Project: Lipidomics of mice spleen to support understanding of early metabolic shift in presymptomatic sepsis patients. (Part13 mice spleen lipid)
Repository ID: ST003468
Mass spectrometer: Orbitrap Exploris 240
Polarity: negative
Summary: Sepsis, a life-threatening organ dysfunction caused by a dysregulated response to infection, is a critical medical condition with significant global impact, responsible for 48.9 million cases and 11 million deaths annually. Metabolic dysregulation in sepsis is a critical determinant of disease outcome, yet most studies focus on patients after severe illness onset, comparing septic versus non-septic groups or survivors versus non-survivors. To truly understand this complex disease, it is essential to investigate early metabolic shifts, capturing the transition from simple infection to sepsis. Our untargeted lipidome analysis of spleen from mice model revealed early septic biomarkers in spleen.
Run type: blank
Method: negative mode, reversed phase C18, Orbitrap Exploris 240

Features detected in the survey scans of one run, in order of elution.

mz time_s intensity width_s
694.786 1177 3.6e4 28
396.891 1177 3.2e4 15
346.017 1177 3.1e4 5
418.915 1177 3.4e4 132
498.784 1177 2.9e4 5
594.167 1177 2.8e4 9
701.809 1177 2.6e4 11
380.159 1177 2.1e4 26
359.875 1178 3.3e4 57
475.858 1178 2.4e4 17
518.824 1178 2.2e4 20
597.134 1179 3.5e4 27
402.884 1179 2.5e4 9
944.807 1179 2.4e4 4
734.828 1179 2.8e4 9
624.861 1179 2.7e4 4
354.910 1179 2.3e4 18
339.914 1179 2.2e4 15
315.877 1180 4.5e4 116
857.782 1180 2.7e4 7
258.916 1181 5.4e4 14
384.862 1181 5.4e4 7
316.875 1181 3.0e4 9
722.786 1181 2.8e4 7
383.189 1181 2.7e4 35
310.905 1181 2.5e4 13
341.913 1181 2.5e4 6
945.824 1181 2.2e4 5
318.952 1181 2.1e4 8
342.969 1182 3.3e4 26
356.846 1182 2.6e4 11
220.871 1182 2.2e4 5
733.831 1182 2.2e4 5
776.812 1183 3.4e4 7
282.941 1183 3.3e4 39
394.175 1183 2.8e4 20
496.103 1183 2.6e4 21
552.821 1183 2.5e4 6
420.899 1183 2.4e4 14
637.835 1183 2.2e4 6
286.861 1184 4.1e4 35
554.213 1184 3.2e4 74
654.799 1184 2.8e4 7
436.895 1184 2.7e4 30
513.169 1184 2.7e4 27
508.876 1184 2.2e4 9
245.893 1185 3.4e4 18
634.890 1185 3.2e4 7
516.827 1185 3.0e4 18
402.885 1185 2.9e4 5
618.221 1185 2.7e4 11
825.824 1185 2.6e4 3
773.808 1185 2.2e4 9
561.840 1185 3.7e4 53
815.794 1185 2.7e4 17
252.927 1185 2.7e4 21
557.202 1185 2.4e4 9
354.910 1185 2.4e4 4
346.018 1185 2.2e4 4
622.877 1185 2.2e4 7
381.958 1186 3.7e4 12
569.846 1186 2.4e4 9
554.890 1187 3.6e4 31
307.922 1187 2.8e4 17
724.800 1187 2.7e4 12
488.886 1187 2.5e4 10
315.965 1187 2.4e4 9
247.890 1187 2.4e4 4
642.773 1187 2.2e4 5
449.855 1187 3.8e4 57
560.808 1187 2.9e4 26
784.830 1187 2.8e4 17
732.815 1187 2.7e4 19
254.101 1187 2.5e4 107
544.185 1188 4.9e4 84
376.952 1188 2.6e4 15
342.969 1189 3.4e4 40
361.872 1189 3.4e4 35
587.826 1189 3.3e4 31
408.887 1189 2.9e4 6
656.813 1189 2.7e4 3
228.963 1189 2.3e4 21
893.812 1189 2.1e4 7
322.904 1189 2.1e4 9
322.893 1190 3.6e4 95
774.800 1190 3.1e4 6
341.108 1190 2.8e4 25
589.842 1190 2.6e4 5
300.920 1190 2.4e4 11
228.846 1190 2.1e4 11
701.809 1191 3.9e4 28
612.849 1191 2.9e4 16
563.836 1191 2.6e4 5
316.874 1191 5.2e4 6
655.815 1191 3.1e4 41
935.795 1191 2.7e4 16
452.850 1191 2.3e4 10
791.790 1191 2.2e4 4
522.195 1192 3.4e4 9
327.180 1192 2.5e4 5
523.850 1192 2.4e4 7
341.913 1192 2.3e4 9
546.931 1192 2.2e4 5
543.162 1193 2.5e4 7
422.836 1193 2.4e4 11
495.850 1193 2.3e4 5
370.886 1194 3.7e4 5
877.837 1194 3.6e4 39
622.878 1194 2.6e4 9
778.746 1194 2.5e4 5
924.752 1194 2.4e4 7
793.800 1194 2.1e4 7
250.965 1195 2.9e4 9
856.764 1195 2.7e4 22
476.874 1195 2.5e4 8
654.799 1195 2.4e4 7
227.967 1195 2.2e4 7
475.858 1195 2.2e4 12
934.781 1196 3.0e4 16
665.122 1196 2.5e4 8
451.852 1196 2.3e4 5
599.870 1197 3.4e4 9
288.936 1197 2.8e4 5
274.982 1197 2.8e4 16
496.103 1197 2.3e4 13
227.494 1197 2.3e4 11
586.811 1198 3.1e4 34
883.783 1198 3.1e4 6
597.134 1198 2.9e4 16
440.890 1198 2.8e4 20
565.834 1198 4.0e4 57
363.942 1198 3.1e4 29
727.813 1198 2.7e4 13
522.195 1198 2.7e4 7
795.801 1198 2.5e4 6
488.886 1198 2.3e4 12
307.898 1198 2.2e4 21
680.837 1198 2.2e4 7
583.891 1198 2.1e4 14
528.852 1199 3.9e4 18
486.903 1199 3.7e4 39
489.214 1199 3.3e4 56
762.774 1199 3.0e4 13
316.960 1199 2.7e4 24
591.838 1199 2.6e4 12
696.781 1199 2.6e4 3
448.838 1199 2.2e4 3
652.802 1200 5.0e4 13
697.816 1200 2.4e4 9
857.776 1200 2.3e4 7
492.821 1200 2.2e4 11
517.843 1200 5.1e4 28
515.132 1200 3.7e4 41
369.904 1200 2.8e4 34
349.945 1200 2.8e4 26
370.886 1200 2.5e4 5
273.918 1201 3.4e4 55
664.827 1201 3.3e4 24
803.832 1201 2.5e4 5
295.955 1201 2.5e4 13
546.932 1201 2.4e4 12
353.200 1202 3.6e4 37
340.899 1202 3.4e4 29
447.918 1202 2.9e4 12
624.861 1202 2.9e4 11
318.937 1202 2.6e4 11
369.127 1202 2.6e4 25
678.803 1202 2.6e4 10
380.159 1202 2.4e4 4
791.790 1202 2.3e4 11
408.887 1202 2.8e4 16
478.943 1202 2.4e4 13
264.030 1203 3.4e4 74
722.785 1203 2.6e4 6
318.952 1203 2.1e4 9
653.817 1204 5.2e4 15
628.795 1204 3.8e4 50
656.814 1204 3.7e4 4
252.996 1204 2.7e4 13
626.253 1204 2.4e4 14
420.899 1204 3.9e4 14
918.806 1204 3.9e4 47
854.830 1204 3.7e4 20
784.829 1204 3.5e4 14
543.873 1204 3.2e4 39
611.149 1204 2.8e4 7
349.912 1204 2.8e4 37
589.841 1204 2.2e4 9
569.103 1204 2.2e4 5
508.877 1204 2.1e4 5
694.785 1205 3.8e4 21
659.825 1205 3.1e4 8
394.175 1206 3.6e4 6
908.776 1206 3.4e4 10
427.862 1206 2.8e4 6
475.857 1206 2.7e4 8
346.018 1206 2.6e4 14
669.790 1206 2.4e4 7
733.831 1206 2.8e4 16
460.865 1207 3.0e4 9
620.845 1207 2.4e4 3
228.964 1207 2.4e4 11
660.840 1207 2.1e4 5
498.784 1208 2.9e4 7
857.777 1208 2.7e4 7
597.856 1208 4.5e4 76
774.799 1208 3.7e4 11
877.837 1208 3.2e4 11
245.893 1208 2.8e4 11
611.861 1208 2.7e4 5
523.851 1208 2.6e4 5
410.956 1209 3.6e4 18
522.195 1209 3.5e4 4
495.849 1209 3.2e4 16
622.877 1209 3.1e4 13
505.137 1209 2.8e4 6
805.768 1209 2.7e4 6
364.938 1209 2.4e4 14
710.826 1209 2.2e4 6
277.067 1209 2.2e4 5
501.859 1209 2.1e4 5
219.845 1210 3.5e4 22
252.927 1210 2.6e4 7
209.834 1210 2.5e4 32
574.848 1210 2.5e4 7
323.997 1210 2.4e4 7
437.892 1210 2.1e4 7
724.800 1210 3.6e4 13
831.770 1210 2.2e4 3
456.878 1211 2.8e4 5
705.822 1211 2.6e4 4
295.955 1211 2.3e4 16
383.189 1212 4.4e4 43
516.826 1212 4.0e4 26
558.811 1212 3.9e4 12
702.877 1212 3.3e4 43
254.917 1212 3.0e4 26
535.289 1212 2.9e4 18
642.774 1212 2.7e4 4
433.128 1212 2.3e4 3
206.994 1212 5.6e4 59
734.829 1212 4.4e4 29
757.836 1212 4.2e4 19
618.222 1212 3.1e4 19
232.932 1212 2.6e4 20
475.857 1213 3.5e4 7
248.969 1213 3.0e4 5
521.855 1213 2.5e4 9
372.904 1213 2.1e4 5
322.893 1214 3.4e4 14
514.164 1214 3.1e4 25
856.766 1214 3.1e4 12
842.787 1214 2.8e4 9
497.847 1214 3.4e4 33
581.526 1214 3.0e4 33
637.833 1214 3.0e4 25
427.862 1214 2.9e4 5
307.923 1214 2.8e4 25
443.897 1214 2.4e4 6
592.853 1214 2.2e4 5
515.131 1215 3.5e4 48
790.775 1215 3.3e4 8
420.841 1215 2.9e4 63
370.886 1215 2.7e4 18
250.965 1215 2.4e4 10
252.927 1216 2.4e4 6
344.135 1216 2.8e4 44
642.836 1216 2.8e4 15
310.905 1216 2.5e4 11
814.783 1216 2.3e4 9
801.820 1216 2.1e4 5
585.830 1217 5.5e4 24
847.812 1217 3.7e4 5
655.815 1217 3.4e4 10
239.067 1217 3.2e4 32
654.799 1217 3.0e4 13
274.982 1217 3.0e4 20
583.118 1217 2.9e4 14
723.802 1217 2.8e4 20
447.918 1217 2.7e4 7
732.814 1217 2.4e4 7
484.834 1217 2.3e4 5
322.904 1217 2.3e4 7
557.201 1217 2.1e4 7
475.175 1218 4.2e4 42
531.883 1218 3.5e4 70
381.958 1218 3.2e4 7
586.810 1218 2.8e4 5
705.820 1218 2.7e4 5
791.792 1218 2.4e4 6
554.891 1218 2.4e4 11
518.823 1218 2.3e4 13
408.886 1218 2.3e4 5
513.169 1218 2.2e4 9
626.253 1218 2.1e4 7
522.195 1218 3.6e4 17
560.807 1218 3.5e4 4
303.913 1218 3.4e4 56
498.784 1218 3.0e4 9
727.813 1218 2.9e4 12
316.960 1218 2.6e4 8
490.824 1219 3.5e4 11
410.956 1219 2.7e4 9
380.159 1219 2.4e4 12
209.080 1219 4.9e4 28
934.782 1219 4.7e4 16
767.798 1219 3.4e4 5
656.812 1219 3.1e4 9
766.784 1219 2.3e4 6
666.060 1221 2.1e4 4
696.782 1221 3.6e4 35
725.877 1221 3.5e4 9
770.866 1221 3.4e4 12
723.803 1221 2.8e4 5
248.952 1221 2.6e4 8
411.881 1221 2.5e4 4
317.965 1222 2.1e4 3
447.143 1223 5.0e4 34
546.182 1223 4.4e4 17
486.903 1223 3.3e4 43
492.820 1223 3.3e4 13
557.834 1223 2.9e4 43
660.840 1223 2.8e4 9
569.845 1223 2.7e4 7
657.888 1223 2.7e4 5
232.932 1223 2.6e4 11
732.815 1223 2.3e4 4
944.812 1223 2.3e4 7
250.965 1223 2.1e4 13
856.765 1223 3.5e4 5
587.827 1224 4.2e4 4
762.772 1224 2.8e4 28
341.109 1224 2.8e4 11
760.840 1224 2.2e4 4
654.798 1225 3.3e4 10
420.841 1225 2.9e4 11
996.821 1225 2.7e4 6
791.793 1225 2.5e4 9
503.140 1226 3.2e4 23
394.175 1226 3.1e4 35
402.885 1226 3.0e4 42
590.902 1226 2.6e4 7
478.944 1226 2.5e4 7
681.818 1226 2.3e4 8
775.831 1226 2.3e4 5
935.795 1227 4.0e4 12
583.118 1227 3.8e4 18
444.939 1227 3.7e4 34
497.847 1227 3.2e4 26
579.872 1227 2.4e4 13
694.786 1227 3.6e4 26
386.861 1227 3.0e4 13
475.858 1227 2.8e4 9
511.885 1227 2.1e4 6
543.846 1228 5.2e4 11
522.915 1228 2.5e4 4
852.816 1229 2.4e4 9
719.864 1229 3.8e4 12
587.827 1229 3.6e4 10
288.859 1229 3.5e4 34
417.899 1229 3.5e4 49
597.134 1229 3.3e4 37
769.796 1229 3.3e4 18
349.912 1229 3.0e4 15
339.883 1229 2.2e4 5
553.874 1230 5.3e4 41
657.889 1230 3.6e4 5
618.222 1230 3.5e4 14
244.895 1230 3.4e4 53
363.942 1230 3.1e4 31
370.886 1230 2.8e4 13
328.903 1230 2.8e4 9
642.773 1230 2.7e4 6
408.887 1230 2.6e4 9
760.836 1230 2.3e4 9
837.783 1230 2.2e4 9
384.862 1231 5.5e4 3
316.874 1231 4.2e4 7
258.916 1231 4.1e4 26
774.799 1231 3.5e4 14
732.815 1231 3.0e4 19
581.526 1231 3.0e4 30
554.890 1231 2.8e4 12
666.059 1231 2.6e4 7
591.837 1231 2.3e4 10
665.122 1231 3.2e4 5
790.773 1231 3.0e4 7
273.918 1231 2.8e4 18
586.811 1231 2.8e4 14
327.180 1231 2.4e4 6
380.159 1231 2.4e4 8
252.996 1231 2.3e4 27
576.864 1231 2.2e4 15
410.956 1232 3.1e4 24
925.764 1232 3.0e4 10
440.889 1232 2.7e4 10
455.863 1232 2.3e4 7
667.857 1233 3.4e4 30
241.946 1233 2.8e4 9
756.822 1233 2.8e4 9
